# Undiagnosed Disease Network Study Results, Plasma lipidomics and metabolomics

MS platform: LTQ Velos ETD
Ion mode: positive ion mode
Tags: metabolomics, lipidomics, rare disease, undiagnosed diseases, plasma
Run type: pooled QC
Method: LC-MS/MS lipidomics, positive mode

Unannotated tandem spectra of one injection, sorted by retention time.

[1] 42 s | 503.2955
181.151 (6); 313.219 (8); 371.209 (8); 373.137 (17); 403.317 (6); 405.150 (9); 415.369 (11); 443.177 (16); 445.259 (8); 459.327 (6); 468.327 (14); 485.220 (65); 486.320 (36); 503.295 (100)

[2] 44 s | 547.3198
123.068 (11); 357.251 (11); 417.284 (41); 426.995 (16); 449.054 (12); 459.262 (18); 471.334 (17); 487.270 (27); 489.344 (16); 503.478 (14); 511.190 (12); 512.303 (25); 529.284 (100); 530.324 (71)

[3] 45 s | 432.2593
127.130 (5); 171.113 (5); 302.219 (6); 303.183 (6); 319.147 (6); 321.079 (6); 345.285 (8); 373.231 (9); 375.173 (9); 389.324 (7); 397.229 (13); 398.196 (14); 415.259 (71); 416.215 (100)

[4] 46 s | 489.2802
283.188 (14); 359.283 (21); 369.118 (15); 389.301 (12); 401.238 (27); 412.293 (12); 426.400 (9); 429.235 (21); 431.263 (17); 453.288 (12); 454.233 (24); 471.284 (100); 472.267 (77); 480.867 (75)

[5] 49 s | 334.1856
97.120 (28); 99.077 (28); 101.135 (35); 111.096 (17); 113.135 (24); 115.117 (29); 123.133 (16); 149.053 (17); 157.152 (24); 169.107 (29); 171.178 (37); 299.240 (27); 316.217 (48); 317.238 (100)

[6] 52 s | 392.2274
97.034 (14); 99.036 (23); 101.121 (7); 111.136 (9); 113.020 (21); 115.099 (10); 126.964 (8); 157.076 (26); 329.325 (8); 332.189 (9); 341.191 (9); 357.171 (39); 374.213 (47); 375.154 (100)

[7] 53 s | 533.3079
255.111 (13); 401.200 (12); 403.295 (27); 435.046 (11); 445.324 (14); 457.297 (13); 471.356 (10); 473.323 (27); 475.390 (16); 489.438 (9); 498.340 (26); 515.244 (100); 516.297 (66); 524.880 (67)

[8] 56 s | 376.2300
97.129 (10); 99.041 (31); 111.124 (8); 113.103 (9); 115.020 (6); 123.047 (6); 141.045 (7); 157.041 (57); 169.214 (8); 299.152 (9); 313.172 (5); 331.088 (5); 341.158 (40); 359.178 (100)

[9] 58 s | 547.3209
255.194 (12); 343.300 (12); 417.248 (46); 427.304 (14); 449.301 (16); 459.340 (17); 471.441 (11); 487.042 (19); 489.277 (19); 501.345 (12); 503.324 (13); 512.325 (31); 529.219 (100); 530.337 (70)

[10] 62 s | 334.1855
97.048 (45); 99.067 (25); 101.085 (29); 113.044 (30); 115.104 (24); 123.081 (12); 149.070 (24); 157.163 (19); 169.145 (17); 171.147 (29); 274.193 (14); 299.250 (21); 316.185 (51); 317.273 (100)

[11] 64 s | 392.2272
97.067 (20); 99.070 (28); 111.041 (16); 113.145 (26); 123.094 (13); 157.085 (26); 262.170 (11); 329.182 (13); 332.167 (13); 341.295 (17); 357.189 (39); 374.304 (68); 375.169 (100); 392.223 (85)

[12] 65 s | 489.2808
283.057 (16); 359.276 (20); 401.239 (34); 413.336 (11); 415.339 (20); 429.370 (22); 431.407 (11); 444.313 (15); 445.446 (13); 453.298 (15); 454.277 (33); 471.356 (100); 472.284 (98); 480.927 (76)

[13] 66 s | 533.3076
343.182 (23); 403.262 (61); 445.325 (29); 456.384 (19); 459.284 (16); 473.222 (53); 475.360 (24); 489.339 (20); 498.353 (50); 514.703 (28); 515.399 (100); 516.354 (97); 524.882 (97); 527.438 (20)

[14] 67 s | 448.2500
97.029 (11); 99.053 (14); 109.041 (11); 113.049 (16); 115.127 (18); 123.057 (16); 141.025 (11); 157.030 (16); 169.140 (23); 318.197 (36); 371.180 (11); 413.276 (26); 430.271 (21); 431.193 (100)

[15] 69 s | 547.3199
357.310 (11); 359.282 (12); 417.299 (48); 427.248 (15); 449.271 (12); 459.289 (18); 470.171 (16); 473.307 (15); 487.389 (24); 489.246 (26); 503.257 (12); 512.213 (29); 529.447 (100); 530.363 (66)

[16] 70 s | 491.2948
113.101 (25); 115.050 (14); 123.093 (25); 139.074 (14); 141.093 (15); 157.131 (26); 362.202 (63); 415.353 (17); 417.215 (14); 432.327 (50); 457.160 (51); 473.507 (28); 474.355 (79); 475.321 (100)

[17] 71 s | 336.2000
97.114 (8); 99.081 (7); 115.083 (15); 131.142 (9); 169.138 (9); 178.110 (7); 221.945 (14); 273.008 (7); 278.227 (17); 285.195 (6); 300.244 (9); 301.161 (16); 318.202 (100); 319.204 (60)

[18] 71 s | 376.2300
97.095 (11); 99.069 (34); 111.060 (7); 113.094 (10); 115.056 (7); 123.098 (6); 141.162 (5); 157.047 (48); 169.121 (10); 299.244 (6); 313.127 (6); 341.142 (43); 357.414 (5); 359.180 (100)

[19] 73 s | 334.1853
97.117 (23); 99.111 (25); 109.072 (15); 113.125 (19); 115.143 (17); 149.114 (18); 157.063 (17); 167.159 (12); 169.129 (27); 171.189 (20); 204.134 (12); 299.110 (18); 316.222 (59); 317.176 (100)

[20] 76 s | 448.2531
97.052 (15); 99.049 (19); 109.118 (11); 113.041 (14); 115.023 (18); 123.067 (10); 157.082 (15); 169.056 (26); 204.122 (12); 229.073 (9); 318.258 (34); 413.288 (30); 430.467 (29); 431.208 (100)

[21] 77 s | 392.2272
99.048 (26); 101.131 (8); 111.111 (11); 113.044 (19); 115.049 (13); 157.096 (25); 171.136 (7); 262.219 (8); 329.215 (11); 332.255 (9); 346.299 (7); 357.286 (33); 374.328 (56); 375.197 (100)

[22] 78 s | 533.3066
329.282 (12); 343.163 (14); 403.302 (43); 413.276 (13); 445.288 (22); 457.420 (13); 459.339 (10); 473.332 (28); 475.411 (22); 498.436 (32); 515.250 (100); 516.284 (71); 521.805 (14); 524.882 (81)

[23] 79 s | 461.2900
255.161 (13); 269.272 (6); 329.261 (12); 341.259 (10); 387.297 (10); 401.090 (14); 403.329 (16); 405.207 (6); 417.370 (7); 425.264 (9); 426.343 (17); 443.294 (76); 444.278 (68); 461.286 (100)

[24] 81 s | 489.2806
283.173 (12); 285.219 (8); 357.337 (9); 359.336 (17); 369.320 (11); 401.154 (16); 412.306 (8); 429.286 (19); 431.294 (14); 445.340 (13); 453.455 (10); 471.286 (100); 472.373 (62); 480.862 (68)

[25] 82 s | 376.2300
97.056 (13); 99.048 (38); 111.111 (7); 113.148 (9); 115.055 (7); 123.059 (9); 157.051 (54); 169.066 (10); 299.201 (8); 313.051 (7); 341.115 (43); 358.302 (18); 359.195 (100); 376.230 (24)

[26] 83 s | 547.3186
123.064 (15); 405.197 (13); 417.222 (56); 427.292 (19); 459.330 (30); 471.243 (18); 487.329 (41); 489.120 (26); 503.388 (16); 512.296 (31); 528.686 (26); 529.429 (100); 530.314 (86); 536.417 (13)

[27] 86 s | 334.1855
99.135 (16); 101.086 (30); 109.126 (16); 113.138 (19); 115.127 (12); 149.164 (13); 157.145 (17); 167.189 (17); 169.171 (24); 171.113 (29); 288.299 (12); 299.157 (18); 316.345 (41); 317.236 (100)

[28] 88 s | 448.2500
97.052 (15); 99.099 (17); 113.022 (14); 115.000 (14); 122.988 (16); 157.027 (13); 169.048 (26); 204.098 (9); 318.138 (40); 371.107 (11); 388.291 (10); 413.114 (40); 430.365 (23); 431.207 (100)

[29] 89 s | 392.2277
97.108 (18); 99.037 (26); 101.123 (13); 113.063 (24); 115.068 (13); 123.119 (10); 149.062 (9); 157.023 (35); 169.088 (11); 356.007 (11); 357.236 (44); 373.379 (9); 374.348 (66); 375.208 (100)

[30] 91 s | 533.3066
289.125 (7); 403.299 (25); 435.222 (9); 445.263 (10); 456.323 (9); 459.343 (7); 473.250 (15); 475.310 (12); 489.267 (8); 498.378 (13); 515.310 (64); 516.247 (36); 524.908 (49); 533.305 (100)

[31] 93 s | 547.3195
373.314 (10); 417.262 (45); 427.316 (11); 449.119 (13); 459.316 (16); 471.302 (10); 473.310 (10); 487.310 (26); 489.200 (30); 503.420 (15); 511.246 (9); 512.267 (26); 529.219 (100); 530.286 (80)

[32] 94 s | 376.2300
97.106 (13); 99.051 (40); 111.052 (8); 113.060 (8); 115.102 (6); 123.052 (10); 141.153 (5); 157.049 (49); 169.169 (8); 299.216 (9); 341.191 (34); 357.443 (5); 358.400 (19); 359.201 (100)

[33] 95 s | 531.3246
255.168 (18); 285.215 (17); 325.251 (17); 327.255 (18); 341.235 (30); 399.321 (19); 401.262 (58); 433.194 (18); 443.285 (30); 471.369 (40); 473.255 (28); 496.343 (48); 513.333 (100); 514.368 (86)

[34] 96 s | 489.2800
271.194 (12); 359.268 (24); 401.275 (28); 412.340 (13); 413.322 (12); 429.294 (16); 431.250 (25); 445.396 (10); 453.370 (16); 454.348 (22); 470.664 (14); 471.324 (100); 472.273 (90); 480.910 (91)

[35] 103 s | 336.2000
95.045 (8); 97.060 (10); 99.058 (11); 113.126 (14); 123.139 (11); 222.177 (7); 275.338 (6); 276.176 (8); 278.120 (11); 284.998 (10); 290.258 (10); 301.183 (8); 318.222 (100); 319.225 (46)

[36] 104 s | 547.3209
359.181 (19); 417.226 (67); 433.215 (17); 449.109 (20); 459.225 (30); 487.443 (30); 489.350 (22); 501.270 (18); 503.282 (25); 511.367 (18); 512.346 (44); 528.628 (18); 529.360 (91); 530.284 (100)

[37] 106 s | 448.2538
97.101 (12); 99.037 (19); 113.109 (16); 115.088 (17); 123.069 (15); 157.035 (17); 169.068 (32); 204.109 (12); 318.190 (41); 371.310 (18); 381.294 (11); 413.299 (31); 430.330 (28); 431.219 (100)

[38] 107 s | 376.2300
97.121 (12); 99.040 (35); 101.118 (5); 111.075 (8); 113.119 (10); 115.027 (7); 123.078 (9); 141.175 (5); 157.085 (57); 169.158 (7); 299.079 (6); 313.249 (5); 341.185 (44); 359.215 (100)

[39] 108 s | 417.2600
255.203 (7); 319.251 (15); 329.170 (24); 341.298 (9); 343.269 (10); 355.163 (7); 357.153 (12); 359.228 (14); 371.381 (13); 373.241 (7); 381.259 (9); 382.256 (17); 399.276 (91); 400.276 (100)

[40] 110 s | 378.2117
97.063 (55); 99.035 (81); 101.088 (32); 111.119 (35); 113.045 (43); 115.147 (78); 123.050 (31); 141.119 (29); 157.153 (59); 248.151 (58); 327.322 (25); 342.410 (22); 360.180 (87); 361.224 (100)

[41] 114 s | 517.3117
255.128 (27); 311.225 (14); 329.187 (12); 385.189 (18); 387.237 (31); 397.271 (13); 429.301 (15); 440.446 (19); 443.253 (16); 457.236 (26); 459.327 (23); 482.241 (22); 499.338 (100); 500.323 (74)

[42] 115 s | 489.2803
357.368 (11); 359.268 (24); 391.196 (13); 401.313 (17); 412.300 (12); 413.392 (15); 425.287 (11); 429.227 (13); 431.411 (13); 445.285 (15); 454.440 (17); 471.245 (100); 472.290 (91); 480.875 (76)

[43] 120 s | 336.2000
97.117 (10); 99.097 (14); 115.136 (11); 123.133 (7); 141.133 (10); 164.119 (7); 272.036 (7); 276.187 (11); 278.271 (10); 290.230 (13); 300.258 (8); 301.153 (16); 318.214 (100); 319.206 (36)

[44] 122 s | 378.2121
97.111 (59); 99.068 (81); 101.084 (62); 111.038 (46); 113.093 (53); 115.090 (54); 123.104 (54); 141.083 (44); 142.183 (26); 157.094 (59); 231.058 (25); 248.173 (69); 360.263 (97); 361.255 (100)

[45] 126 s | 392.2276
99.072 (30); 101.063 (11); 111.131 (15); 113.106 (26); 115.092 (12); 141.060 (10); 157.163 (26); 169.054 (11); 262.270 (9); 341.154 (11); 356.166 (10); 357.147 (37); 374.299 (54); 375.164 (100)

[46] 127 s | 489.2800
299.049 (11); 329.256 (10); 357.281 (12); 359.192 (18); 401.205 (12); 415.271 (10); 429.262 (19); 431.333 (13); 445.333 (10); 453.333 (12); 454.319 (13); 471.351 (100); 472.286 (66); 480.735 (81)

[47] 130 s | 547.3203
273.329 (8); 417.267 (44); 427.196 (15); 448.899 (10); 459.350 (10); 487.258 (20); 489.377 (17); 503.350 (10); 511.566 (16); 512.329 (32); 529.480 (100); 530.308 (65); 538.170 (12); 538.896 (60)

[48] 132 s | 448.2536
97.071 (11); 99.026 (12); 112.994 (9); 115.053 (15); 123.150 (12); 141.158 (8); 157.064 (12); 169.065 (20); 187.057 (8); 318.160 (30); 371.255 (12); 413.090 (26); 430.261 (22); 431.175 (100)

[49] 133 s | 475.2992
111.135 (4); 113.078 (7); 123.157 (7); 157.107 (5); 346.275 (8); 399.245 (9); 416.359 (6); 425.194 (5); 441.239 (19); 457.415 (4); 458.439 (24); 459.294 (100); 467.020 (16); 468.250 (12)

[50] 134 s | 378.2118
97.081 (16); 99.058 (28); 101.135 (9); 113.131 (13); 115.125 (16); 123.103 (13); 141.175 (12); 157.019 (17); 248.113 (11); 343.252 (10); 354.982 (16); 360.260 (31); 361.222 (30); 369.424 (100)

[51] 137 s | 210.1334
88.105 (4); 106.063 (100); 118.087 (38); 174.075 (3); 191.172 (2); 192.116 (65); 193.147 (2); 210.130 (14)

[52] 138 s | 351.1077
98.988 (39); 107.015 (33); 123.080 (100); 151.093 (34); 171.120 (43); 177.022 (35); 205.135 (30); 239.045 (32); 249.157 (30); 254.988 (36); 268.201 (29); 293.137 (40); 313.101 (42); 333.175 (38)

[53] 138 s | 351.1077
109.058 (4); 123.106 (8); 237.251 (5); 251.308 (5); 277.277 (4); 287.223 (6); 291.218 (17); 293.177 (20); 305.296 (12); 307.262 (6); 309.327 (5); 315.248 (7); 333.199 (100); 334.200 (9)

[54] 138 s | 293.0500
197.098 (44); 215.090 (99); 229.071 (2); 235.178 (2); 243.036 (16); 247.223 (2); 257.280 (1); 261.000 (100); 275.047 (65); 276.051 (1)

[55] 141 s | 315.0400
118.987 (2); 189.029 (1); 219.039 (4); 254.105 (1); 255.113 (4); 265.097 (1); 269.129 (1); 283.011 (10); 285.087 (2); 287.139 (2); 297.124 (2); 299.103 (1); 300.110 (5); 315.037 (100)

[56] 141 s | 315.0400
187.128 (8); 219.101 (4); 227.253 (4); 255.172 (33); 265.158 (4); 269.086 (24); 273.313 (3); 279.232 (4); 283.125 (65); 287.163 (42); 296.126 (6); 297.173 (100); 298.105 (11); 300.137 (6)

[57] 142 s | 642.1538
624.432 (100); 625.402 (90)

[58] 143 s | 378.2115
97.036 (32); 99.038 (63); 101.105 (20); 111.085 (23); 112.999 (39); 115.067 (48); 123.139 (27); 141.088 (32); 155.126 (20); 156.929 (45); 248.190 (33); 360.236 (100); 361.140 (69); 369.404 (33)

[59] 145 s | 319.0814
99.104 (7); 157.035 (20); 158.072 (7); 163.146 (6); 191.154 (8); 203.052 (6); 221.027 (8); 259.182 (9); 261.234 (9); 273.146 (11); 283.241 (9); 300.179 (9); 301.184 (100); 302.077 (59)

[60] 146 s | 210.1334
88.081 (2); 106.060 (100); 118.085 (36); 144.075 (1); 174.225 (2); 191.164 (4); 192.132 (75); 193.119 (4)

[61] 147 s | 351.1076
123.052 (11); 139.144 (6); 171.172 (8); 263.250 (9); 287.260 (8); 291.212 (13); 293.300 (14); 305.291 (14); 309.355 (7); 315.347 (12); 319.216 (7); 323.111 (7); 333.299 (100); 334.265 (8)

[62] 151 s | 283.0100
89.095 (64); 123.101 (7); 133.073 (89); 167.185 (3); 177.128 (100); 195.107 (23); 205.165 (3); 221.071 (9); 223.162 (3); 225.237 (3); 237.131 (6); 239.162 (12); 247.267 (5); 265.165 (44)

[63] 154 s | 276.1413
111.042 (5); 113.036 (4); 171.208 (10); 185.171 (3); 195.164 (4); 199.185 (5); 213.122 (3); 216.119 (7); 218.206 (12); 241.078 (40); 243.071 (3); 244.091 (8); 258.242 (21); 259.124 (100)

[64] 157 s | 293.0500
123.067 (4); 128.949 (8); 177.133 (3); 179.126 (5); 193.175 (3); 197.024 (41); 205.107 (9); 215.072 (89); 233.072 (12); 235.153 (6); 242.967 (15); 257.164 (3); 260.963 (100); 275.092 (74)

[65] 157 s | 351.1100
104.992 (33); 123.042 (95); 137.057 (19); 179.068 (17); 186.912 (48); 186.995 (59); 187.034 (18); 193.083 (21); 237.110 (100); 249.147 (16); 268.915 (40); 291.120 (42); 291.157 (43); 293.136 (20)

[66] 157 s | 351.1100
122.962 (43); 179.139 (24); 192.974 (22); 237.114 (75); 249.154 (26); 251.140 (26); 263.149 (32); 268.943 (64); 277.234 (22); 289.242 (22); 291.108 (96); 293.125 (47); 319.105 (32); 333.234 (100)

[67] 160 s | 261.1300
102.992 (2); 117.077 (4); 146.996 (3); 161.052 (3); 165.077 (2); 170.158 (2); 183.051 (100); 187.202 (2); 201.098 (6); 217.174 (4); 228.957 (93); 233.156 (4); 243.212 (15); 244.155 (3)

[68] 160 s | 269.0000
104.992 (100); 123.042 (1); 181.084 (3); 186.912 (9); 186.995 (30); 268.996 (1)

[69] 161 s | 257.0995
159.100 (47); 169.148 (8); 175.076 (68); 183.214 (8); 197.216 (9); 199.214 (15); 211.185 (18); 213.081 (16); 215.202 (11); 221.233 (11); 225.161 (13); 229.242 (6); 239.076 (100); 240.122 (19)

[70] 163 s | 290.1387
168.091 (100); 169.092 (4); 185.096 (2); 227.103 (8); 255.079 (2); 257.107 (2); 258.145 (1); 272.252 (10); 273.129 (42)

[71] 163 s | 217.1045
89.068 (6); 96.858 (4); 133.179 (9); 155.130 (31); 157.153 (9); 158.070 (4); 163.193 (4); 171.176 (14); 173.038 (100); 175.168 (13); 176.041 (8); 181.174 (8); 189.230 (21); 199.167 (88)

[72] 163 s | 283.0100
104.992 (1); 123.042 (1); 133.086 (3); 177.112 (1); 195.099 (1); 209.078 (3); 225.073 (1); 255.112 (1); 265.104 (1); 283.011 (100)

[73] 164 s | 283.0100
89.075 (38); 123.148 (21); 133.088 (70); 169.115 (10); 177.098 (87); 195.136 (47); 209.077 (43); 221.121 (11); 223.201 (16); 225.133 (27); 237.131 (18); 239.196 (16); 255.195 (13); 265.172 (100)

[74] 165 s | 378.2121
97.046 (34); 99.050 (52); 101.064 (21); 111.114 (29); 113.019 (36); 115.133 (35); 123.110 (31); 141.093 (34); 157.205 (35); 248.117 (35); 289.314 (24); 318.220 (26); 360.250 (84); 361.207 (100)

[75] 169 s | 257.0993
139.169 (4); 159.077 (100); 167.104 (6); 169.137 (7); 179.070 (5); 197.186 (8); 199.185 (6); 211.183 (13); 212.166 (4); 213.152 (4); 215.197 (5); 221.157 (4); 239.151 (44); 240.156 (12)

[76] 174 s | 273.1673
123.134 (5); 145.107 (5); 185.022 (5); 189.211 (6); 201.146 (8); 213.201 (26); 215.149 (15); 217.107 (10); 227.167 (29); 231.182 (13); 237.289 (6); 245.217 (9); 255.121 (100); 256.165 (53)

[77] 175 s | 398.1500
209.086 (4); 253.098 (100); 267.138 (5); 268.239 (4); 279.212 (6); 283.230 (3); 309.192 (5); 310.223 (4); 337.277 (4); 338.199 (4); 339.146 (4); 379.229 (8); 380.296 (17); 381.210 (18)

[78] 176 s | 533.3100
255.076 (15); 343.196 (21); 403.275 (54); 445.234 (22); 457.375 (17); 459.165 (16); 473.307 (33); 475.310 (27); 489.311 (15); 497.301 (16); 498.319 (26); 515.322 (100); 516.308 (52); 524.773 (53)

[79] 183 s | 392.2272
97.067 (21); 99.051 (21); 101.127 (10); 113.103 (22); 115.085 (13); 157.093 (22); 169.095 (11); 329.333 (10); 332.301 (11); 337.094 (19); 341.317 (10); 357.269 (34); 374.273 (55); 375.189 (100)

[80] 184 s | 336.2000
99.105 (7); 115.141 (13); 164.172 (8); 169.171 (6); 218.262 (7); 222.235 (17); 276.257 (10); 277.234 (21); 292.237 (6); 294.225 (11); 300.309 (9); 301.224 (8); 318.239 (100); 319.138 (47)

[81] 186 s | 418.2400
99.094 (13); 110.997 (5); 113.015 (7); 123.106 (7); 157.067 (10); 169.138 (6); 288.186 (5); 341.079 (12); 355.220 (7); 367.128 (6); 373.321 (5); 383.200 (26); 400.368 (20); 401.204 (100)

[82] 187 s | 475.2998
99.072 (3); 113.062 (6); 123.072 (7); 125.149 (3); 157.130 (6); 181.164 (4); 346.274 (10); 399.334 (8); 401.127 (5); 416.252 (4); 441.154 (19); 457.472 (8); 458.389 (14); 459.258 (100)

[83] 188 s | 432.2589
97.132 (4); 99.061 (6); 111.097 (4); 113.053 (5); 123.107 (5); 127.085 (3); 171.093 (5); 302.245 (5); 355.230 (7); 381.319 (5); 397.143 (12); 413.475 (4); 414.477 (16); 415.262 (100)

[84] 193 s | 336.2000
97.111 (11); 99.040 (8); 101.042 (11); 115.113 (13); 123.075 (12); 222.101 (14); 276.190 (23); 277.122 (21); 278.250 (13); 285.263 (11); 300.243 (11); 301.092 (11); 318.216 (100); 319.155 (56)

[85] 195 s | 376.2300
99.045 (37); 101.040 (6); 111.141 (6); 113.005 (10); 115.087 (5); 123.052 (6); 141.006 (7); 157.105 (51); 169.070 (7); 299.150 (9); 301.163 (8); 341.238 (33); 358.295 (33); 359.149 (100)

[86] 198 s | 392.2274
97.105 (16); 99.020 (24); 111.073 (12); 113.017 (40); 115.150 (14); 123.103 (12); 157.083 (23); 262.206 (12); 329.226 (12); 332.319 (12); 341.159 (19); 357.199 (38); 374.372 (58); 375.209 (100)

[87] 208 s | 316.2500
85.070 (20); 155.130 (8); 239.127 (3); 257.177 (100); 270.192 (2); 281.147 (2); 298.211 (4); 299.158 (19)

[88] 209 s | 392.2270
97.112 (16); 99.067 (25); 111.144 (9); 113.058 (19); 115.145 (13); 157.111 (25); 262.251 (9); 332.252 (10); 341.246 (11); 356.326 (12); 357.194 (38); 373.178 (10); 374.311 (61); 375.287 (100)

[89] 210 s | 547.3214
227.128 (10); 341.278 (11); 387.215 (9); 417.235 (51); 449.182 (11); 459.361 (16); 487.304 (22); 489.373 (21); 503.204 (16); 511.245 (13); 512.354 (23); 515.380 (10); 529.247 (94); 530.308 (100)

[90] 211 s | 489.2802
269.162 (11); 283.143 (13); 285.251 (11); 359.287 (12); 401.315 (12); 415.294 (15); 429.324 (21); 431.245 (25); 453.421 (18); 454.362 (32); 470.778 (25); 471.418 (100); 472.360 (93); 480.922 (79)

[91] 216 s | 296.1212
123.153 (2); 149.151 (4); 171.151 (2); 181.178 (2); 235.251 (2); 236.126 (2); 250.194 (2); 253.099 (4); 259.217 (2); 260.262 (2); 277.234 (25); 278.216 (25); 279.205 (8); 296.123 (100)
